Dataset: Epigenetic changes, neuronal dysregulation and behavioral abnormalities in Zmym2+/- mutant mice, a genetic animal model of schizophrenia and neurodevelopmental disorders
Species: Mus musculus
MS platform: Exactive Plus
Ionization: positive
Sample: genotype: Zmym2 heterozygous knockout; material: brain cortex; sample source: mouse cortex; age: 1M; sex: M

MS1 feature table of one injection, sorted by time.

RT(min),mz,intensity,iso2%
3.64,339.156,9.1e4,-
3.65,247.132,1.7e5,-
3.65,434.274,1.2e5,-
3.65,243.195,1.1e5,-
3.65,292.226,8.9e4,-
3.66,279.093,2.7e5,-
3.66,255.159,2.3e5,-
3.66,298.178,9.0e4,-
3.66,452.321,8.0e4,-
3.66,283.018,3.1e5,34
3.66,300.045,2.6e5,41
3.66,442.337,2.1e5,-
3.66,242.211,1.1e5,-
3.66,367.210,8.4e4,-
3.66,330.300,2.4e5,-
3.66,305.000,1.2e5,-
3.66,515.246,7.2e4,-
3.67,241.140,6.1e5,-
3.67,383.167,3.7e5,-
3.67,383.182,2.3e5,-
3.67,383.242,9.3e4,-
3.67,392.227,2.3e5,-
3.67,378.227,2.2e5,-
3.67,487.287,1.3e5,-
3.67,423.235,1.3e5,-
3.68,724.338,1.6e5,-
3.68,374.326,1.2e5,-
3.68,254.175,1.8e5,-
3.68,455.261,1.6e5,-
3.68,342.300,9.1e4,-
3.68,236.083,8.2e4,-
3.68,238.179,7.3e4,-
3.69,422.253,4.1e5,-
3.69,318.300,1.1e5,-
3.69,267.158,8.9e4,-
3.70,427.208,1.6e5,-
3.70,298.198,8.6e4,-
3.70,233.154,1.0e5,-
3.70,300.157,8.9e4,-
3.71,426.306,8.6e4,-
3.71,223.133,7.3e4,-
3.71,317.210,1.1e5,-
3.71,425.214,1.0e5,-
3.71,370.258,4.1e5,-
3.71,534.254,4.0e5,7
3.71,375.214,1.9e5,-
3.71,418.243,1.9e5,-
3.71,384.274,1.2e5,-
3.71,272.258,1.0e5,-
3.72,466.279,4.2e5,-
3.72,335.221,1.7e5,-
3.72,265.143,1.5e5,-
3.72,310.200,8.3e4,-
3.72,652.317,6.5e5,8
3.72,260.258,1.4e5,-
3.72,332.182,1.1e5,-
3.73,343.187,3.4e5,10
3.73,325.248,5.2e5,-
3.73,234.185,5.0e5,-
3.73,332.162,5.0e5,-
3.73,609.386,3.6e5,9
3.73,529.270,2.6e5,11
3.73,510.306,2.2e5,-
3.73,257.222,1.4e5,-
3.73,391.361,1.0e5,-
3.73,220.132,9.4e4,-
3.74,242.175,1.3e5,-
3.74,554.332,8.8e4,-
3.75,294.206,1.6e5,-
3.75,249.205,8.5e4,-
3.75,390.357,4.1e5,-
3.75,292.190,8.8e4,-
3.75,360.310,8.6e4,-
3.75,357.224,7.6e4,-
3.76,251.000,3.7e5,65
3.76,348.990,1.1e5,-
3.76,358.050,1.3e5,-
3.76,360.047,1.3e5,-
3.76,350.986,1.0e5,-
3.77,376.342,5.8e5,-
3.77,224.165,7.5e4,-
3.77,264.055,1.3e5,-
3.78,620.290,2.2e5,-
3.78,269.174,2.1e5,-
3.78,224.062,2.1e5,-
3.78,500.379,1.6e5,-
3.78,265.053,1.2e5,-
3.78,328.211,8.9e4,-
3.78,427.266,8.7e4,-
3.78,279.216,3.7e5,-
3.78,311.185,3.5e5,-
3.78,344.315,2.2e5,-
3.78,346.331,1.6e5,-
3.78,333.166,1.5e5,-
3.78,332.206,1.0e5,-
3.78,242.211,9.9e4,-
3.78,464.285,7.9e4,-
3.79,301.198,6.6e5,-
3.79,738.353,5.5e5,9
3.79,332.149,2.3e5,-
